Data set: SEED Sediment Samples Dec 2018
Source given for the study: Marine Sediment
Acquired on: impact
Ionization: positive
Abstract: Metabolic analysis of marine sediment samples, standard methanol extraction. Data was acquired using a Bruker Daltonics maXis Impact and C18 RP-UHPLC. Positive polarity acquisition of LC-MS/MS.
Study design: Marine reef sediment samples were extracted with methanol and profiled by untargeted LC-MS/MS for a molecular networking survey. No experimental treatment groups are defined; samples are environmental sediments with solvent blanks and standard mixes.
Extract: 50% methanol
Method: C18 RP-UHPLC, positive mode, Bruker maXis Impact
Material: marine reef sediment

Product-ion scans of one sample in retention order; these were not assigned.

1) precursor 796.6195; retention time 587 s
227.2003 [100%]
228.2034 [12%]
796.6178 [6%]

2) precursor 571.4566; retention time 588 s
571.4553 [100%]
568.5716 [24%]
311.3011 [10%]
569.5685 [7%]
312.3287 [6%]
569.4444 [6%]
80.9483 [6%]
184.8889 [5%]
284.2974 [5%]
401.0244 [5%]

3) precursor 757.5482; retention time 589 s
757.5480 [100%]
227.2006 [1%]

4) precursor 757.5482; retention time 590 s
757.5486 [100%]

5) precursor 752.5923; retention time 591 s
227.2005 [100%]
228.2048 [17%]
709.3820 [12%]
710.3932 [6%]
711.3826 [6%]
752.5955 [5%]
712.3857 [4%]
229.2076 [2%]

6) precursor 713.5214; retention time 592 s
713.5213 [100%]

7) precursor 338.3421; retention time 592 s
95.0851 [100%]
149.1312 [69%]
97.0998 [68%]
135.1156 [68%]
81.0686 [66%]
111.0790 [59%]
256.2598 [53%]
338.3388 [53%]
109.1001 [45%]
100.0728 [40%]
107.0867 [40%]
102.0900 [35%]
111.1189 [31%]
114.0914 [31%]

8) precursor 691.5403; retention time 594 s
227.2003 [100%]
228.2022 [18%]
190.9016 [18%]
191.9011 [5%]
354.0789 [4%]
184.8869 [4%]
284.8098 [3%]
158.9610 [3%]

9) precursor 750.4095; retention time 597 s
709.3840 [100%]
711.3860 [50%]
710.3857 [44%]
712.3889 [15%]
713.3787 [2%]

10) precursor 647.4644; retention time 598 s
647.4621 [100%]
441.2915 [23%]
347.1772 [15%]
184.8862 [8%]
442.2920 [6%]
591.3882 [5%]
348.1883 [5%]
80.9487 [4%]
403.2388 [4%]
284.8136 [4%]
291.1068 [4%]
385.2316 [3%]
158.9587 [3%]
242.8463 [3%]
256.8166 [3%]

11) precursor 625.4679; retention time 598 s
625.4678 [100%]
622.0316 [65%]
623.0349 [16%]
540.0073 [8%]
477.9920 [3%]
558.0187 [3%]
475.9946 [2%]
393.9709 [2%]
541.0120 [2%]
455.9891 [2%]
415.9738 [1%]

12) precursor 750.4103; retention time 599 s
709.3836 [100%]
710.3882 [49%]
711.3817 [48%]
712.3871 [18%]
190.9015 [2%]

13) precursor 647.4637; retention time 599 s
647.4611 [100%]
347.1778 [10%]
441.2883 [7%]
442.2997 [6%]
184.8876 [5%]
385.2321 [4%]
147.1185 [3%]
190.9054 [3%]
403.2318 [3%]
242.8494 [2%]
591.3923 [2%]
185.8879 [2%]
292.1165 [2%]
291.1165 [2%]
189.1611 [2%]
80.9478 [2%]
162.1335 [2%]

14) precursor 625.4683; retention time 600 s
622.0312 [100%]
625.4680 [32%]
623.0342 [24%]
540.0084 [13%]
477.9911 [6%]
558.0168 [4%]
393.9710 [3%]
475.9958 [3%]
541.0102 [3%]
455.9911 [2%]
413.9758 [2%]
415.9724 [2%]

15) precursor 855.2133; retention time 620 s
855.2107 [100%]
355.0688 [24%]
357.0704 [15%]
356.0693 [11%]
223.0649 [9%]
358.0641 [7%]
371.1020 [6%]
281.0510 [6%]
430.0911 [5%]
299.0623 [5%]
360.0298 [5%]
341.0201 [5%]
429.0837 [4%]
431.0869 [4%]
373.0988 [3%]
359.0266 [3%]
372.0965 [3%]
297.0789 [3%]
432.0889 [3%]
190.9005 [3%]
343.0149 [3%]
285.0082 [3%]

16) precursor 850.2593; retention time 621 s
355.0708 [100%]
356.0694 [37%]
371.1033 [33%]
429.0887 [24%]
359.0298 [24%]
223.0647 [21%]
299.0614 [16%]
281.0547 [14%]
357.0691 [14%]
341.0168 [14%]
372.0978 [11%]
297.0832 [10%]
431.0920 [9%]
285.0114 [9%]
445.1239 [9%]
430.0889 [8%]
225.0444 [8%]
373.0972 [8%]
221.0838 [8%]
446.1242 [7%]
266.9977 [6%]
360.0303 [6%]

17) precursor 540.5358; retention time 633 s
540.5378 [100%]
311.2960 [56%]
256.2632 [54%]
284.2954 [29%]
283.2646 [24%]
312.3014 [14%]
282.2784 [13%]
257.2673 [11%]
285.2975 [9%]
274.2711 [5%]
184.8852 [4%]
537.3367 [4%]
80.9477 [4%]
102.0916 [4%]

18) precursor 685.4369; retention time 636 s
685.4398 [100%]
190.9001 [5%]
216.9222 [4%]
158.9678 [4%]
184.8889 [4%]

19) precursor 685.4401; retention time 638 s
685.4399 [100%]
683.4561 [4%]
213.7272 [3%]
682.4745 [3%]

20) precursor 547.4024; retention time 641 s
305.1377 [100%]
193.0129 [78%]
306.1421 [29%]
545.3995 [21%]
323.1544 [10%]
547.4018 [6%]
194.0143 [5%]
90.9780 [4%]
544.3829 [4%]

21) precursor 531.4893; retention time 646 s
531.4883 [100%]
158.9621 [8%]
528.3918 [4%]
90.9769 [3%]
80.9473 [3%]
140.0668 [2%]
184.8908 [2%]

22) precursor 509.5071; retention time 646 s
254.2466 [100%]
282.2808 [97%]
283.2763 [25%]
256.2606 [22%]
271.2744 [18%]
226.2160 [17%]
255.2529 [16%]
281.2973 [14%]
310.3037 [13%]
300.3141 [9%]
184.8871 [8%]
507.3412 [7%]
299.3096 [7%]
274.2757 [6%]
80.9476 [6%]
507.3044 [6%]
373.2274 [5%]
158.9641 [5%]

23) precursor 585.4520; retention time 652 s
585.4503 [100%]
529.3917 [5%]
80.9485 [5%]
132.9857 [3%]
216.9193 [3%]
583.4338 [2%]
558.0215 [2%]
213.0106 [2%]
333.1722 [2%]

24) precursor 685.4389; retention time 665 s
685.4395 [100%]

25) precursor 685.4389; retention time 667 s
685.4391 [100%]

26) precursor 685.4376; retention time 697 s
685.4371 [100%]
158.9620 [3%]
226.9508 [3%]
90.9748 [1%]
218.9199 [1%]
216.9213 [1%]
132.9856 [1%]
254.9844 [1%]

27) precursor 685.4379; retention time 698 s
685.4373 [100%]
216.9202 [3%]
226.9531 [2%]
158.9653 [2%]
132.9878 [1%]
218.9170 [1%]
80.9466 [1%]
642.9980 [1%]

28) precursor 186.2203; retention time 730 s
186.2214 [100%]
74.0954 [13%]
116.9716 [12%]
157.0658 [6%]
148.0862 [6%]
107.0575 [6%]
170.0923 [5%]
172.0889 [5%]
